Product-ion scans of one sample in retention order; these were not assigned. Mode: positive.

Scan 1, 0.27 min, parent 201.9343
> 126.0236=77
> 127.0295=20
> 140.8941=27
> 141.1034=18
> 142.0261=25
> 164.9317=19
> 190.0113=33
> 201.9336=1000

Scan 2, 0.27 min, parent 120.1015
> 84.0389=13
> 88.0926=13
> 102.0533=50
> 102.0904=101
> 103.0907=8
> 106.0388=8
> 112.0235=8
> 118.0777=5
> 120.1015=1000

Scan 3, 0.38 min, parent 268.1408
> 83.0849=23
> 90.0548=26
> 97.0643=25
> 115.0480=34
> 116.0075=24
> 120.0417=28
> 123.1156=34
> 128.9880=22
> 132.0774=321
> 132.1039=143
> 136.0402=46
> 136.9315=49
> 137.0455=1000
> 138.0319=36
> 141.0527=23
> 150.0596=25
> 159.9844=26
> 185.0143=21
> 189.1043=25
> 197.0220=23
> 200.0389=24
> 205.0965=23
> 210.9829=28
> 211.0415=24
> 231.9297=30
> 239.0364=55
> 244.9667=21
> 262.9798=21

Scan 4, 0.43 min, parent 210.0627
> 84.9594=72
> 85.0462=84
> 85.9367=120
> 86.0943=256
> 96.0704=124
> 116.9847=100
> 118.9212=124
> 132.0761=108
> 132.1023=1000
> 133.0852=92
> 134.0880=80
> 136.9325=64
> 137.0420=180
> 146.9944=92
> 150.0723=96
> 163.0142=96
> 193.0953=148
> 195.0814=100
> 195.1177=96

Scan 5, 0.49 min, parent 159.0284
> 97.9689=32
> 98.9749=150
> 113.9622=158
> 118.9466=35
> 119.0462=48
> 134.9782=25
> 134.9968=38
> 139.9638=32
> 141.9592=120
> 151.0481=37
> 153.0107=61
> 159.0300=1000

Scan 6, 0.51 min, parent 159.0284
> 97.9675=50
> 98.9783=32
> 106.9945=34
> 111.9652=25
> 113.9660=66
> 116.9878=90
> 118.9459=30
> 119.0872=35
> 130.0870=24
> 131.0044=36
> 134.0128=38
> 141.9604=74
> 143.1064=24
> 159.0285=1000

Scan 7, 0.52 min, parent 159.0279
> 79.0199=57
> 97.9702=57
> 100.0725=85
> 130.0210=80
> 131.9733=34
> 140.9608=53
> 141.9612=183
> 153.0224=78
> 156.0423=87
> 159.0280=1000

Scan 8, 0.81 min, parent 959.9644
> 175.0344=67
> 248.9203=95
> 287.1080=61
> 294.1722=50
> 375.0051=61
> 424.2514=59
> 453.9429=50
> 586.9680=64
> 610.7893=56
> 631.1618=59
> 646.6191=59
> 652.3062=64
> 669.4376=70
> 697.9615=61
> 732.1577=70
> 746.0096=64
> 757.9206=56
> 779.5085=67
> 782.0607=59
> 833.0629=59
> 837.6123=50
> 877.9973=47
> 919.4172=56
> 924.0330=47
> 944.0481=56
> 951.1818=47
> 957.9922=164
> 959.9684=1000

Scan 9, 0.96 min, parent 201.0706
> 97.0768=111
> 98.9749=83
> 134.9966=75
> 136.9569=71
> 140.0021=95
> 158.9717=95
> 159.9406=71
> 173.0140=103
> 173.9837=163
> 175.9825=127
> 177.9533=131
> 178.1094=147
> 178.9758=75
> 182.9564=79
> 195.0119=103
> 195.9658=313
> 201.0685=1000

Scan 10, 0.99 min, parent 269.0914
> 89.0555=62
> 109.1052=118
> 120.0856=82
> 133.0520=124
> 136.0595=188
> 137.0457=1000
> 137.0725=35
> 152.1330=74
> 177.0225=88
> 182.0784=103
> 194.0451=91
> 195.0175=185
> 210.0478=56
> 212.1012=53
> 221.1547=106
> 223.0482=74
> 226.0747=56
> 228.1048=41
> 243.0941=79
> 250.9711=41
> 265.0046=121
> 267.2373=56
> 269.0898=50

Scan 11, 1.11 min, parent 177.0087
> 98.9758=292
> 116.9903=163
> 130.9794=129
> 131.0036=342
> 132.1160=99
> 132.9329=54
> 134.9949=292
> 148.9686=109
> 149.0118=337
> 151.0280=104
> 159.0274=99
> 159.0845=163
> 161.0139=94
> 167.0229=525
> 170.9604=69
> 177.0086=1000

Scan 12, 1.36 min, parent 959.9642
> 256.9435=60
> 307.0605=69
> 331.0271=107
> 334.3427=57
> 428.0016=79
> 468.1200=82
> 483.0165=104
> 486.2311=79
> 568.9819=57
> 579.9451=82
> 584.5065=76
> 601.9335=50
> 619.1844=66
> 629.9172=69
> 638.9264=54
> 668.8481=82
> 708.9711=54
> 709.2242=63
> 721.4626=50
> 768.6478=54
> 794.4819=69
> 821.7169=88
> 826.9764=57
> 828.4974=60
> 865.6713=123
> 955.1830=57
> 957.9866=290
> 959.9582=1000

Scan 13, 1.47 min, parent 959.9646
> 101.0317=95
> 129.0511=116
> 132.9907=46
> 151.0414=69
> 231.1024=129
> 232.9789=54
> 286.9573=72
> 300.8437=59
> 325.2030=49
> 523.3792=54
> 526.2745=62
> 537.0681=59
> 543.4797=64
> 562.9778=51
> 579.3916=87
> 601.9322=64
> 625.9141=49
> 645.9869=75
> 672.5142=67
> 674.1686=67
> 727.9498=54
> 743.1268=62
> 867.6295=51
> 896.5368=67
> 955.9618=49
> 957.9105=75
> 957.9969=165
> 959.9657=1000

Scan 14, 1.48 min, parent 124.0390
> 84.9600=46
> 124.0395=1000

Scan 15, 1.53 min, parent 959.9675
> 175.0333=85
> 305.2397=66
> 307.0703=76
> 312.1053=57
> 329.9646=57
> 339.2271=101
> 364.9492=79
> 484.1687=63
> 513.9387=63
> 599.9426=72
> 612.9766=94
> 671.3676=57
> 679.0117=116
> 694.8373=60
> 707.1143=72
> 709.8843=50
> 714.9503=60
> 759.0386=57
> 802.8506=79
> 806.8991=63
> 820.3847=63
> 825.9451=66
> 826.9745=88
> 868.3815=82
> 957.9606=88
> 957.9940=138
> 958.0430=104
> 959.9749=1000

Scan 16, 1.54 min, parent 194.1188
> 79.0557=36
> 102.0566=87
> 103.8583=63
> 109.9883=63
> 111.9819=69
> 116.9830=60
> 126.9842=69
> 131.0028=42
> 132.9587=72
> 135.0437=200
> 136.9850=116
> 137.8486=84
> 144.9574=51
> 146.9421=90
> 147.0064=99
> 148.9897=54
> 149.9900=48
> 153.9745=137
> 159.0660=60
> 163.9771=63
> 164.9836=158
> 170.9724=96
> 194.1197=1000

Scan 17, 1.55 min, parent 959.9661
> 175.0338=194
> 247.9286=99
> 329.2032=81
> 329.9413=167
> 364.9593=104
> 410.0168=117
> 458.8508=99
> 482.0053=86
> 604.1481=86
> 633.2676=68
> 639.0264=90
> 640.9097=108
> 672.5912=90
> 681.9459=113
> 735.9302=63
> 813.9131=104
> 818.8156=95
> 826.8094=86
> 829.3071=86
> 829.9766=68
> 867.3152=81
> 868.8020=81
> 872.7574=86
> 896.6063=77
> 917.4509=90
> 926.6754=72
> 957.9808=585
> 959.9609=1000

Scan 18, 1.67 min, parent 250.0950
> 86.0942=92
> 95.0112=68
> 100.0728=92
> 104.0533=61
> 116.9861=77
> 135.0602=46
> 136.0372=107
> 136.0631=1000
> 137.0188=58
> 139.9807=49
> 142.9554=49
> 150.0594=64
> 156.9558=68
> 159.0718=68
> 164.9904=68
> 178.9903=55
> 188.0233=58
> 191.0360=117
> 207.0184=150
> 207.9716=80
> 210.1337=95
> 250.0927=448

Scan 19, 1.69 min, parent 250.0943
> 96.0896=133
> 119.0363=86
> 120.0536=79
> 126.9870=82
> 127.0479=129
> 135.9102=97
> 136.0619=1000
> 137.0606=86
> 149.0081=39
> 149.0782=108
> 150.0098=86
> 158.0145=125
> 164.9879=93
> 182.0810=65
> 190.9636=54
> 191.0186=68
> 193.0317=93
> 198.1108=65
> 203.0620=50
> 205.1058=100
> 217.0804=79
> 222.1640=72
> 224.1102=97
> 232.1373=115
> 247.0396=129

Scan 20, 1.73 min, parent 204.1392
> 106.9903=96
> 117.0728=218
> 118.1392=41
> 121.9659=82
> 127.0300=143
> 130.0056=123
> 145.0635=89
> 146.0604=174
> 160.0799=61
> 175.9632=96
> 177.0305=75
> 180.9966=92
> 181.0321=116
> 182.9696=65
> 186.0786=89
> 186.1012=82
> 188.0413=130
> 188.0734=417
> 189.0742=119
> 204.1406=1000

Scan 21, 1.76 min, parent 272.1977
> 87.0413=198
> 127.0496=257
> 132.0120=248
> 140.0967=604
> 144.1075=208
> 160.1368=218
> 168.1200=168
> 170.0768=416
> 182.0937=208
> 185.0746=218
> 206.0542=257
> 213.1213=208
> 214.0753=228
> 214.1058=1000
> 215.1094=267
> 228.0936=317
> 228.9661=238
> 228.9821=297
> 230.9841=208
> 237.1046=218
> 255.1416=248
> 266.9172=178
> 272.2001=436

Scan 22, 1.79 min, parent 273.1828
> 81.9996=216
> 86.0646=145
> 86.0874=115
> 98.0602=110
> 99.1180=110
> 116.1029=154
> 130.0141=150
> 132.0075=79
> 144.1025=784
> 167.0863=101
> 169.0627=123
> 170.1143=70
> 172.0983=97
> 183.1198=145
> 197.0711=88
> 212.0956=70
> 214.1064=714
> 219.9225=84
> 221.0216=119
> 226.1483=53
> 248.2341=123
> 252.0852=123
> 254.1013=88
> 255.0831=141
> 273.1809=1000

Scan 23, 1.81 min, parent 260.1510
> 86.0982=63
> 95.0848=61
> 111.0280=40
> 112.0732=60
> 126.0265=40
> 127.0862=48
> 127.1000=61
> 131.0077=52
> 140.0687=198
> 152.1495=42
> 159.0440=31
> 160.0191=44
> 167.0206=58
> 195.0233=71
> 195.1170=38
> 196.1352=109
> 199.0526=94
> 200.0618=33
> 214.1443=645
> 215.1519=198
> 217.1577=88
> 223.0518=146
> 224.1250=61
> 230.1560=60
> 243.1517=40
> 244.1438=38
> 248.1561=79
> 260.1522=1000

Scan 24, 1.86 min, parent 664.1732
> 122.0599=104
> 142.0908=220
> 169.0959=178
> 216.1093=116
> 228.0004=112
> 261.0795=120
> 261.1266=137
> 269.9848=137
> 304.1023=116
> 311.1896=149
> 321.2192=174
> 334.1349=133
> 337.2172=162
> 379.2173=116
> 382.0563=112
> 437.1525=465
> 438.1715=112
> 540.3107=162
> 548.1752=116
> 548.2122=141
> 566.1792=320
> 567.2064=195
> 568.2387=133
> 601.4322=137
> 630.2051=191
> 661.2917=125
> 661.3812=137
> 664.1699=1000

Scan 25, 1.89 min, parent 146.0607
> 98.9740=98
> 118.0648=428
> 122.0167=84
> 130.0493=126
> 146.0586=1000

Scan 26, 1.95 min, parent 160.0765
> 95.0205=83
> 100.9433=52
> 113.9630=66
> 114.0883=105
> 117.9026=30
> 118.0681=50
> 118.0889=91
> 131.9741=105
> 135.0206=63
> 143.0740=55
> 150.9710=47
> 160.0771=1000

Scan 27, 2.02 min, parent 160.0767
> 97.9708=92
> 98.9701=103
> 102.0156=85
> 115.0555=59
> 117.0593=155
> 121.0115=107
> 132.0521=59
> 133.0379=74
> 135.9569=74
> 139.0194=52
> 141.0908=89
> 141.9577=125
> 160.0765=1000

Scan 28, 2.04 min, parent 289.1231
> 86.0953=103
> 112.1115=502
> 113.1144=210
> 121.0132=85
> 132.0084=206
> 134.0078=85
> 142.9933=114
> 158.0496=110
> 158.1173=1000
> 158.1750=100
> 159.1230=110
> 193.0515=53
> 196.9182=89
> 196.9457=75
> 200.0682=82
> 214.0182=60
> 221.1550=93
> 237.9010=89
> 243.1218=68
> 258.1341=75
> 260.9403=100
> 263.0670=60
> 278.1109=96
> 285.0919=114
> 287.1501=57
> 287.2827=132
> 289.1215=779

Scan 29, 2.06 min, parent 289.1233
> 86.0053=46
> 87.9990=79
> 97.0751=51
> 112.1110=55
> 129.0916=58
> 130.1216=39
> 131.1223=69
> 132.0123=176
> 146.0605=92
> 149.0092=62
> 155.0808=69
> 158.1185=1000
> 158.9569=81
> 159.1217=76
> 178.0866=72
> 185.9590=48
> 197.0217=42
> 206.9886=39
> 207.1327=72
> 215.9963=51
> 232.0252=51
> 240.0554=51
> 241.2523=55
> 244.1515=67
> 246.1129=46
> 265.8585=113
> 285.0995=51
> 289.1215=178

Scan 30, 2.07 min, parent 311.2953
> 79.0537=105
> 83.0818=134
> 95.0846=251
> 97.0993=113
> 111.1132=138
> 116.0715=213
> 125.1305=176
> 135.1150=222
> 149.1331=109
> 151.1512=293
> 157.1263=109
> 169.1336=113
> 181.1584=134
> 195.1741=213
> 199.1766=155
> 223.1423=109
> 237.0033=142
> 239.0413=130
> 245.2247=172
> 247.2417=268
> 263.2427=201
> 265.2488=301
> 266.2604=280
> 270.1338=134
> 295.1666=155
> 303.2852=163
> 305.8355=134
> 311.2965=1000

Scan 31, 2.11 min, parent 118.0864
> 84.9540=47
> 98.0187=66
> 103.0541=47
> 118.0843=1000

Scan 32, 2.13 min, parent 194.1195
> 89.0595=68
> 126.0910=74
> 131.0014=46
> 134.9821=114
> 135.0482=271
> 149.0119=58
> 155.1402=86
> 164.9438=37
> 170.9714=46
> 172.9900=77
> 176.1369=77
> 178.1001=37
> 192.1287=74
> 194.1200=1000

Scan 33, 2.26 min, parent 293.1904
> 80.0489=95
> 81.0304=155
> 109.1006=120
> 123.1208=140
> 124.1212=125
> 128.9852=100
> 143.0350=125
> 155.0892=105
> 158.0240=80
> 161.0669=150
> 166.0595=95
> 190.0336=100
> 192.0178=110
> 192.1023=150
> 193.1447=140
> 202.0809=120
> 202.1070=200
> 206.9274=95
> 227.0614=125
> 230.1004=115
> 231.9606=125
> 234.9556=105
> 241.1479=55
> 243.1440=170
> 256.0177=115
> 276.0863=115
> 291.1422=100
> 293.1938=1000

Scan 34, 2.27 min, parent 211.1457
> 97.0657=60
> 133.0847=68
> 169.0309=63
> 184.8417=92
> 187.0142=51
> 191.0504=75
> 191.1170=36
> 192.9557=53
> 193.1315=68
> 195.1216=159
> 201.1025=58
> 202.0028=53
> 211.1443=1000

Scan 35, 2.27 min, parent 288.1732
> 126.9158=120
> 129.0702=97
> 132.1009=97
> 144.0887=153
> 154.0310=107
> 154.0664=102
> 156.0834=366
> 166.0672=116
> 167.0228=120
> 167.0710=97
> 168.0852=227
> 169.0806=111
> 183.0941=653
> 184.0902=208
> 185.1112=181
> 193.1200=93
> 193.2198=194
> 197.1189=148
> 205.0959=167
> 211.1250=139
> 229.0983=968
> 230.1015=366
> 231.0899=88
> 240.1123=134
> 241.0430=120
> 247.0041=139
> 270.0035=120
> 288.1730=1000

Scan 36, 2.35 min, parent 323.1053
> 107.0461=80
> 112.0262=111
> 114.0522=94
> 117.0603=76
> 123.1042=128
> 129.0689=83
> 146.1008=323
> 147.0985=163
> 166.0856=66
> 170.0552=111
> 192.1038=1000
> 193.1050=285
> 193.1336=163
> 200.0152=90
> 229.0313=90
> 238.0393=139
> 245.2255=125
> 260.1266=97
> 261.0163=87
> 261.2112=97
> 263.2339=73
> 276.1891=90
> 277.2110=73
> 283.9049=83
> 286.1308=69
> 307.1526=108
> 321.2096=153
> 323.1101=253

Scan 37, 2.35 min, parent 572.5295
> 129.1064=103
> 130.0552=96
> 131.0005=88
> 167.0261=188
> 168.1065=118
> 173.1288=103
> 188.0070=114
> 192.0640=177
> 212.1084=103
> 215.1482=88
> 258.0904=88
> 285.2749=92
> 362.1634=99
> 399.2539=88
> 406.1359=92
> 429.0015=114
> 471.7859=110
> 483.2245=103
> 512.9499=92
> 526.4371=92
> 526.5095=1000
> 527.0018=92
> 531.5067=151
> 535.5192=261
> 545.6756=110
> 547.0242=110
> 566.6368=96
> 569.3058=96

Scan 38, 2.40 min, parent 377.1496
> 76.0750=41
> 112.1074=35
> 120.0507=41
> 122.0223=37
> 136.0750=41
> 142.9783=43
> 151.0529=31
> 169.0351=38
> 183.0127=32
> 186.0989=38
> 190.0982=40
> 197.0936=37
> 197.9960=44
> 198.0702=57
> 199.0734=35
> 200.0711=51
> 216.0753=85
> 220.1397=32
> 225.9858=47
> 243.0921=367
> 244.0935=32
> 256.1272=44
> 275.0351=35
> 291.2636=40
> 355.1883=70
> 362.3238=37
> 375.2024=82
> 377.1453=1000

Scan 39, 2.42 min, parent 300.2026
> 81.0732=101
> 87.0966=58
> 106.0522=64
> 123.1004=72
> 123.1141=58
> 129.1079=78
> 131.0056=69
> 136.0783=78
> 164.0177=64
> 168.0859=58
> 168.9786=101
> 169.0905=69
> 187.0589=121
> 191.2464=87
> 192.2121=61
> 193.1384=58
> 202.1110=72
> 212.8697=75
> 233.8202=72
> 237.9307=78
> 245.1560=197
> 245.2385=64
> 250.1652=87
> 253.0372=64
> 255.1720=61
> 285.2863=124
> 298.1457=75
> 300.1995=1000

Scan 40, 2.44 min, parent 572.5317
> 128.0713=115
> 131.0009=221
> 138.0928=130
> 176.0909=125
> 197.2017=178
> 265.9317=144
> 266.9402=125
> 339.9436=125
> 369.0522=163
> 374.0268=149
> 384.1011=139
> 396.1227=154
> 451.4923=144
> 454.9534=115
> 498.5945=154
> 521.7505=168
> 526.4554=221
> 526.5067=1000
> 527.0040=255
> 527.5030=135
> 528.2925=115
> 535.2467=125
> 535.5144=144
> 541.9183=120
> 545.9259=188
> 549.7332=197
> 551.1813=135
> 554.7358=139

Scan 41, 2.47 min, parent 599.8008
> 86.0941=39
> 101.0687=42
> 129.1017=66
> 169.1062=59
> 185.0939=60
> 213.0898=50
> 217.0851=33
> 236.1422=34
> 299.0908=41
> 304.9836=36
> 306.1472=64
> 344.1835=113
> 364.6845=34
> 428.2165=47
> 454.2744=33
> 476.7453=38
> 477.2538=51
> 484.2293=47
> 488.3456=38
> 507.0146=34
> 519.2892=60
> 533.2815=90
> 533.7809=37
> 533.8095=46
> 572.7328=34
> 597.2894=56
> 597.6755=36
> 599.8019=1000

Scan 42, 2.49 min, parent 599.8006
> 101.0702=47
> 141.0945=42
> 213.0887=38
> 224.1790=58
> 226.1589=44
> 227.1483=44
> 337.2156=42
> 338.2130=45
> 339.2103=93
> 344.1839=60
> 380.8628=42
> 405.1065=40
> 440.1508=43
> 466.1942=44
> 476.6862=60
> 519.6800=60
> 519.7932=50
> 522.0745=47
> 526.5140=45
> 532.7096=40
> 533.2831=174
> 542.2906=40
> 542.7882=42
> 595.5515=42
> 597.1647=42
> 597.5559=48
> 598.2749=40
> 599.8012=1000

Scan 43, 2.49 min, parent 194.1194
> 87.0444=63
> 120.0817=108
> 130.0638=57
> 138.0436=63
> 145.0692=77
> 148.9907=37
> 161.1243=80
> 164.9809=120
> 165.0264=85
> 180.0786=85
> 182.1184=77
> 183.1334=108
> 189.0493=100
> 192.1274=120
> 194.1189=1000

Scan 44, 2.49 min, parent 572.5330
> 130.9985=224
> 137.0032=139
> 148.0608=130
> 277.0437=103
> 289.1581=152
> 299.1497=126
> 299.9250=117
> 337.2076=117
> 345.1328=112
> 379.1683=144
> 382.1953=108
> 398.0497=112
> 446.9617=117
> 459.1629=108
> 484.1791=117
> 524.2744=108
> 524.5944=148
> 526.5067=1000
> 526.7399=126
> 526.9999=229
> 533.7731=148
> 535.5137=157
> 543.4561=224
> 545.4762=126
> 547.5045=103
> 560.2277=108
> 564.0179=135
> 565.9573=166

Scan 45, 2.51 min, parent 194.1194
> 120.0821=167
> 126.0567=33
> 131.0013=31
> 133.0900=65
> 135.0413=167
> 147.0297=81
> 148.9731=91
> 156.0196=81
> 156.2008=26
> 164.9898=33
> 167.0258=33
> 168.9445=53
> 175.1308=74
> 177.0024=79
> 177.0868=69
> 191.0245=45
> 194.1191=1000

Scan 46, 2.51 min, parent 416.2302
> 81.0691=117
> 92.9835=98
> 107.9670=137
> 127.0900=98
> 140.1421=90
> 159.0620=78
> 164.1239=94
> 177.0336=86
> 177.1144=90
> 192.9735=109
> 202.1116=293
> 214.1333=113
> 216.1247=262
> 217.1382=152
> 251.1281=86
> 259.0721=125
> 285.1787=74
> 295.1572=82
> 299.1297=86
> 322.2142=94
> 372.9615=129
> 377.1758=164
> 411.1320=98
> 413.7630=94
> 414.1556=102
> 414.1982=82
> 414.7105=82
> 416.2290=1000

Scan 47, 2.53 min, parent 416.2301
> 81.0720=63
> 99.0411=96
> 127.0900=66
> 133.0504=61
> 145.0470=112
> 155.0900=74
> 202.1068=178
> 216.1212=142
> 217.1302=46
> 261.0410=63
> 276.1482=58
> 276.9759=43
> 279.0393=56
> 302.1816=96
> 321.2108=48
> 339.2184=51
> 340.2332=117
> 344.2144=53
> 345.2318=74
> 349.1943=99
> 353.1797=66
> 353.2133=51
> 378.0513=58
> 394.9274=107
> 396.1747=66
> 405.7153=71
> 408.9803=53
> 416.2312=1000

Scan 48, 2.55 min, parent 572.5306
> 116.0747=105
> 120.0436=90
> 149.0133=181
> 194.0553=101
> 216.1222=112
> 217.0360=90
> 223.9467=119
> 227.9374=119
> 236.9663=101
> 262.1270=94
> 286.1790=152
> 319.0346=94
> 391.0258=137
> 396.7969=90
> 442.4297=144
> 448.5084=116
> 478.9720=144
> 497.1559=101
> 498.5006=119
> 499.9425=101
> 501.9563=94
> 518.0814=119
> 524.7648=137
> 526.5054=1000
> 526.8942=119
> 527.0073=242
> 543.5361=119
> 544.4983=94

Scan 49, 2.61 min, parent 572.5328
> 131.0029=137
> 144.0326=96
> 213.1247=151
> 247.9283=192
> 258.0843=107
> 301.1310=110
> 306.9055=131
> 321.9351=161
> 339.2269=186
> 356.9438=100
> 357.2410=165
> 385.4532=107
> 386.7026=137
> 405.0111=137
> 405.9790=100
> 422.0479=117
> 467.5535=124
> 470.9245=110
> 480.9556=134
> 481.1500=96
> 504.2773=100
> 523.5725=107
> 526.3983=137
> 526.5035=1000
> 527.0046=151
> 527.0845=110
> 547.5021=100
> 551.3065=134

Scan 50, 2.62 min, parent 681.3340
> 84.0408=29
> 129.0994=30
> 136.0763=159
> 183.1532=67
> 211.1433=51
> 226.1556=85
> 247.1284=32
> 251.1023=43
> 279.1007=84
> 310.1812=27
> 321.2397=31
> 323.1742=26
> 328.2065=25
> 344.1781=90
> 345.1829=40
> 370.7032=33
> 387.1898=23
> 454.2346=32
> 542.2862=128
> 542.7961=103
> 550.2508=30
> 558.2603=25
> 595.2990=26
> 600.8038=27
> 614.8203=69
> 615.3126=40
> 671.3312=30
> 681.3324=1000

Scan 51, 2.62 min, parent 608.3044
> 115.0818=87
> 134.0437=87
> 157.1091=107
> 181.0986=231
> 196.0720=84
> 209.0475=117
> 209.0925=221
> 219.1552=84
> 223.0657=100
> 225.0870=130
> 227.1042=177
> 238.1252=110
> 244.1249=141
> 254.1578=90
> 261.0269=87
> 269.1603=97
> 338.1364=161
> 359.1636=87
> 370.0061=84
> 419.1914=100
> 437.2206=120
> 437.9973=107
> 503.3362=94
> 515.2799=117
> 531.5026=107
> 533.2728=107
> 542.2865=87
> 608.3043=1000

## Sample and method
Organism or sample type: Mus musculus
Mass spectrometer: maXis
Preparation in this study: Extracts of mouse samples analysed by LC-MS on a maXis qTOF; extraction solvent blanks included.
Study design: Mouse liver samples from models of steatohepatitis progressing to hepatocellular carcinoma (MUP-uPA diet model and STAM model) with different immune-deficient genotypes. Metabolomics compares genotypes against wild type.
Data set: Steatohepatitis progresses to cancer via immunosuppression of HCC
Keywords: HCC, NAFLD, NASH
Accession: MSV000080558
